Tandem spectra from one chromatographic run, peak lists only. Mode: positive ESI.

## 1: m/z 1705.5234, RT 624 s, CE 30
71.0858 8
81.0699 33
83.0855 25
85.1011 6
93.6974 6
95.0854 39
97.1014 19
107.0857 9
107.2345 5
109.1012 23
121.1009 11
123.1168 7
135.1169 11
238.8753 5
239.2374 10
304.1965 26
339.2900 6
549.4848 21
551.5034 25
552.5071 9
575.5030 100
576.5053 53
577.5182 73
578.5193 30
601.5197 36
602.5179 25
603.5292 9
604.5421 7
1017.9023 6

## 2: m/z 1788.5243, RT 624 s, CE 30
81.0702 4
83.0856 1
93.0701 1
95.0854 5
97.1014 1
100.6352 4
100.6432 1
100.7470 3
109.1014 2
121.1013 1
123.1169 1
135.1170 1
304.1901 1
304.2306 1
601.5197 6
602.5234 3
603.5323 2
623.5004 9
624.5012 4
625.5150 5
626.5179 1
879.7394 5
880.7414 4
905.7563 97
905.9200 1
905.9703 1
906.7597 100
930.7654 1
931.7699 9
932.7767 10

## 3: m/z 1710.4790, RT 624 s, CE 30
73.5014 2
81.0698 4
83.0854 3
95.0855 9
97.1015 2
97.8560 3
109.1017 2
110.8010 2
123.1168 3
146.8127 2
180.9172 2
268.2158 2
270.2126 2
304.2003 14
304.2400 4
575.5041 4
576.4999 3
597.4814 9
598.4883 2
599.5010 3
623.5009 3
629.4692 2
714.1624 4
853.7263 58
854.7291 69
879.7405 100
880.5630 4
880.7440 87
905.7419 5
906.7503 12
958.9352 3

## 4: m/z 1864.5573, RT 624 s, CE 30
95.0858 8
95.5879 7
134.3567 7
156.7326 7
211.2449 7
304.1927 19
304.2317 15
420.6054 9
879.7347 8
905.7497 35
906.7665 27
955.7769 11
981.7867 83
982.7873 100
1007.8015 39
1008.8010 38
1529.8989 7

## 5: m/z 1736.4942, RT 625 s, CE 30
81.0700 5
83.0854 4
93.0699 1
95.0856 7
97.1008 1
97.7444 3
97.8559 3
97.8636 1
109.1011 3
121.1011 3
123.1166 1
135.1165 1
304.2252 3
575.5071 4
576.5035 3
577.5187 1
578.5201 2
597.4841 7
598.4880 2
599.4979 3
600.5005 2
601.5152 4
602.5221 1
603.5261 1
623.5004 6
624.5032 3
625.5136 3
853.7236 17
854.7267 15
879.7408 100
879.9050 1
880.7438 95
880.9164 2
905.5486 1
905.7563 33
906.7600 37

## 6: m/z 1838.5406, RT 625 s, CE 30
95.0854 5
113.2505 4
161.1492 4
188.0726 4
199.0804 4
243.4359 4
264.8932 6
304.2234 8
385.7049 4
556.8303 4
649.5118 5
796.8135 4
879.7405 18
880.7407 6
903.3757 4
905.7527 32
906.7680 30
955.7732 92
956.7775 100
981.7926 55
982.7960 59
1008.8072 5

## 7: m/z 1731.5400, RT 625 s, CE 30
71.0855 13
79.0547 10
81.0700 64
83.0854 24
85.1008 12
93.0700 12
95.0855 54
98.1270 13
109.1016 17
121.0622 10
121.1004 13
135.1177 14
239.6257 10
285.0692 11
304.2092 83
551.5056 15
575.5013 94
576.5043 55
577.5175 74
578.5197 14
601.5192 100
602.5208 55
603.5338 51
604.5384 13
714.0809 24

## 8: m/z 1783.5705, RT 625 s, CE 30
71.0855 4
76.7283 4
79.0541 4
81.0699 23
83.0856 8
93.0701 5
95.0858 24
97.1014 4
109.1006 6
111.1170 3
121.1010 5
135.1171 6
152.9390 4
173.0489 4
208.4115 3
226.8830 4
263.6866 4
304.2012 24
377.3539 4
388.7372 4
575.5039 4
601.5193 100
602.5226 49
603.5336 48
604.5344 21
714.1110 5
721.8383 4
883.7676 5

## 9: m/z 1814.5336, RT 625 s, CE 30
81.0697 5
143.0524 3
155.2955 3
304.1872 6
304.2274 10
345.2380 3
470.5320 4
601.5182 3
625.5185 3
710.9958 4
780.8655 3
879.7336 4
880.7402 6
905.7544 74
929.7695 10
930.7669 22
931.5814 5
931.7728 100
955.7701 17
956.7770 40
957.7769 26
982.7825 11

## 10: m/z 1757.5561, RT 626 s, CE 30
71.0858 8
81.0699 34
83.0854 12
93.0695 6
95.0854 31
97.1010 9
105.0350 6
109.1012 11
121.1014 8
123.1172 5
241.1544 5
265.2529 9
278.1075 5
280.1974 6
304.1916 11
339.2915 7
360.9363 6
575.5018 31
576.5035 11
577.5171 26
578.5187 10
601.5181 100
602.5233 59
603.5327 40
604.5339 26
816.6556 6
1727.2002 6

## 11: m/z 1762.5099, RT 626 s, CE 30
71.0859 2
79.0543 1
81.0700 6
83.0855 2
85.1013 1
93.0700 2
95.0858 5
97.7454 3
97.8566 3
100.6356 3
100.7470 4
109.1016 2
121.1011 4
135.1166 2
137.1326 1
304.1879 2
304.2295 3
575.5035 1
577.5182 1
597.4846 2
598.4848 1
599.4976 2
601.5164 4
602.5259 4
623.5052 6
624.5066 3
625.5169 3
853.7301 1
879.7405 77
880.7434 76
880.9393 2
905.5461 2
905.7564 90
906.7596 100
931.7700 4
932.7706 5

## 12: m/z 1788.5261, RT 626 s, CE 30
81.0700 4
83.0860 1
95.0856 4
97.1012 1
100.6353 4
100.6432 1
100.7466 4
109.1012 1
135.1168 1
304.2184 4
577.5175 1
599.5029 2
601.5171 4
602.5218 1
603.5269 3
623.5007 9
624.5014 3
625.5206 5
626.5191 1
627.5364 1
649.5154 3
650.5161 1
879.7363 10
880.7411 9
905.7560 100
905.9252 1
905.9734 1
906.7598 100
906.9133 1
931.7748 16
932.7756 17

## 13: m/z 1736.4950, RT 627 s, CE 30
72.7182 3
81.0700 5
85.1012 4
86.5843 3
90.6276 3
95.0855 4
123.1164 4
179.5508 4
304.1895 13
304.2307 8
510.6408 3
599.6239 3
609.6687 3
623.5048 4
653.7328 3
748.3311 3
797.1177 3
853.7189 17
854.7244 17
879.7397 100
880.7448 93
905.7568 52
906.5740 3
906.7603 52

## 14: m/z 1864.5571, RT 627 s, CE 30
78.6287 9
118.9993 8
120.7281 9
199.9545 10
220.9219 9
304.2186 40
360.4133 9
399.3649 10
422.4789 9
548.0420 9
905.7457 41
906.7576 13
932.7637 17
955.7681 38
956.7693 46
981.7897 89
982.7899 100
1007.8065 12
1756.4604 9

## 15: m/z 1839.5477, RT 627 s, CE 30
81.0701 3
103.5260 4
280.2328 3
304.2238 12
501.8517 3
627.5339 3
649.5141 5
905.7475 11
906.7549 12
907.7642 3
930.7434 4
931.7727 100
955.7613 14
956.7756 26
957.7815 23
981.7967 4
982.7828 14
983.7828 10

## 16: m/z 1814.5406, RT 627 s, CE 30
81.0700 9
83.0855 3
85.1010 2
93.0696 4
95.0855 7
103.5260 2
103.6383 2
104.7334 2
109.1017 2
110.5832 2
156.3173 2
165.3961 2
166.4678 2
177.2219 2
216.6550 2
304.1929 9
406.8572 2
468.2345 2
577.5186 2
599.5018 3
603.5456 2
623.4984 4
624.5038 3
625.5168 4
627.5356 2
649.5135 9
650.5168 3
905.7560 86
906.7595 77
931.7714 99
932.7739 100
956.7681 2
957.7793 3
958.7861 2
1067.3500 2

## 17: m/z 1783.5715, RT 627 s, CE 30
79.5733 27
81.0699 51
84.3414 24
85.8653 21
93.0694 32
95.0854 40
112.2657 23
126.2035 23
304.2216 100
503.7467 25
577.5170 29
579.0781 29
601.5186 96
602.5161 29
603.5319 49
604.5374 36
627.5303 37

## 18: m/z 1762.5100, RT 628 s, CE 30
81.0697 5
81.6017 2
82.9085 2
83.0850 2
89.1915 2
89.5717 2
93.0700 3
95.0851 8
100.7477 2
109.1014 5
155.3822 2
186.5125 2
237.8016 2
253.8399 2
304.2119 11
345.4105 2
573.4905 2
599.4965 2
601.5178 4
602.5254 3
623.4982 10
624.5075 3
649.5268 2
755.2955 2
853.7251 3
854.7140 4
879.5541 3
879.7419 73
880.7422 69
882.5110 3
905.7560 87
906.7593 100
931.7706 13
932.7680 12
932.9729 2
1090.0630 2

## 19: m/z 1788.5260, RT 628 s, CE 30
81.0698 2
93.0697 1
95.0854 2
100.6354 3
100.7468 2
100.7544 2
107.0852 1
121.1005 2
304.1997 3
573.4794 1
577.5162 1
599.5019 5
601.5142 4
623.4968 5
624.5036 2
625.5199 1
627.5361 2
649.5128 4
650.5166 2
710.9842 1
838.0522 1
879.7449 20
880.7449 20
905.5494 2
905.7562 100
906.5455 1
906.7592 94
906.9674 2
931.7703 32
932.7761 34

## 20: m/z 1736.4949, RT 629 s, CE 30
72.5190 7
169.9760 10
212.7762 7
304.1942 41
304.2375 15
343.1909 10
375.0988 9
436.7016 8
461.8022 7
505.9778 9
714.1232 30
853.7255 17
854.7330 12
879.7426 100
880.7458 94
905.7530 80
906.7545 83
932.7746 11
1099.3344 10
1103.3909 9
1557.8346 9

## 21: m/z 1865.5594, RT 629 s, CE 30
96.0888 12
99.6084 12
99.7355 12
100.3550 14
103.7905 13
114.5517 13
120.7066 12
131.7222 11
134.5496 11
192.9436 13
254.6309 16
304.2309 29
557.3680 14
905.7480 25
906.7646 20
931.7812 23
955.7732 26
956.7672 53
981.7918 100
982.7889 89

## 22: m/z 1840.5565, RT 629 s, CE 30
77.1860 2
81.0699 4
81.9816 2
84.5854 3
93.0695 3
95.0856 5
103.5259 3
114.6280 2
176.8564 3
222.6276 2
649.5154 6
906.7494 9
931.7723 100
932.7761 88
957.7935 16
958.7799 13

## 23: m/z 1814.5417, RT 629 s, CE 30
79.0543 2
81.0699 7
82.4290 2
83.0853 3
93.0702 2
95.0855 9
97.1010 3
100.6427 2
100.7470 2
103.5259 3
103.6377 3
103.6444 2
109.1012 2
121.1008 2
135.1172 2
304.1858 3
304.2251 7
315.4268 2
599.4936 2
603.5334 2
623.4946 3
625.5145 7
627.5312 6
627.6902 2
649.5140 14
650.5168 7
879.7363 2
905.7547 73
906.7589 76
931.7709 100
932.7752 94
957.7849 3
958.7774 6
1246.0740 2
1390.4474 2
1700.8959 2

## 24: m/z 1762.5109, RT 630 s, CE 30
82.5818 4
102.1241 5
109.1005 5
109.2808 4
112.0715 4
119.1905 4
150.1376 4
304.1992 14
493.1516 4
710.9886 7
853.7298 6
879.7433 74
880.7485 59
893.9789 4
905.7555 100
906.7591 90
931.7662 17
932.7738 24
1065.7783 6

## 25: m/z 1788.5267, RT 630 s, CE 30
81.0701 4
85.1015 3
95.0858 6
121.1015 4
294.7641 3
303.6712 3
304.2061 21
351.8786 3
519.9669 4
623.4994 5
649.5175 5
879.7407 32
880.7393 26
905.7543 96
906.7585 100
931.7700 53
932.7800 52

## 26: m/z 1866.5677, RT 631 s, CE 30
81.0704 6
93.9711 3
122.8209 4
133.2566 3
137.1895 4
149.2252 3
161.3282 4
169.2560 3
265.7605 3
278.2490 4
304.1890 5
304.2232 12
653.1983 4
748.3743 4
931.7742 81
932.7756 5
955.7751 10
956.7650 15
957.7853 100
982.7783 8
983.7824 6

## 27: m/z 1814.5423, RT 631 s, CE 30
81.0700 3
95.0854 3
97.1015 2
98.1317 2
100.7468 2
101.8760 2
103.6379 2
110.0330 1
180.7646 2
189.4875 2
200.4255 2
238.6290 2
304.2029 11
306.8425 1
357.2792 2
599.5028 2
649.5145 8
650.5199 6
675.5328 3
880.7411 3
905.5527 2
905.7552 86
906.7585 75
931.7717 93
932.7766 100
957.7723 6
958.7754 9
1367.5186 2
1751.4047 2

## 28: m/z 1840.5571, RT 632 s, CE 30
81.0700 6
83.0857 2
93.0701 3
94.1600 1
95.0854 2
103.5260 3
103.5327 1
103.6373 3
103.6437 1
111.1166 1
121.1008 2
265.2554 2
267.1124 1
304.2121 6
422.5330 1
577.5194 2
599.4962 3
627.5317 2
628.5372 2
649.5150 8
650.5152 5
675.5280 7
676.5359 2
710.9978 1
905.7462 12
906.7568 11
931.7725 90
932.7751 100
957.7881 15
958.7932 16

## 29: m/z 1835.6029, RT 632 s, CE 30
81.0702 96
81.4698 23
85.1017 21
85.1353 21
85.1885 19
95.0857 44
95.5933 22
105.0698 27
109.1012 38
112.0518 24
121.1007 27
144.5137 23
162.4758 21
304.2177 100
315.2662 29
549.0508 23
577.5157 43
608.1818 24
627.5344 84
653.5475 47
710.9095 29
720.4057 26

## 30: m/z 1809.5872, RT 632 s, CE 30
79.0542 18
81.0700 83
85.1010 30
93.0697 30
95.0857 92
109.1010 26
133.1022 21
220.8629 18
242.3259 18
304.2119 100
388.5809 22
424.2458 20
434.9629 20
481.3839 22
578.5230 22
627.5325 76
653.5460 22
840.5244 23

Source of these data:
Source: Homo sapiens
Mass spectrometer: Thermo Q Exactive HF hybrid Orbitrap
This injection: genotype: HADHA mutant; mass range: highmz; treatment: fatty acid supplementation; method: reversed phase C18, positive mode; time: 12 days; material: iPSC-derived cardiomyocytes
Dataset: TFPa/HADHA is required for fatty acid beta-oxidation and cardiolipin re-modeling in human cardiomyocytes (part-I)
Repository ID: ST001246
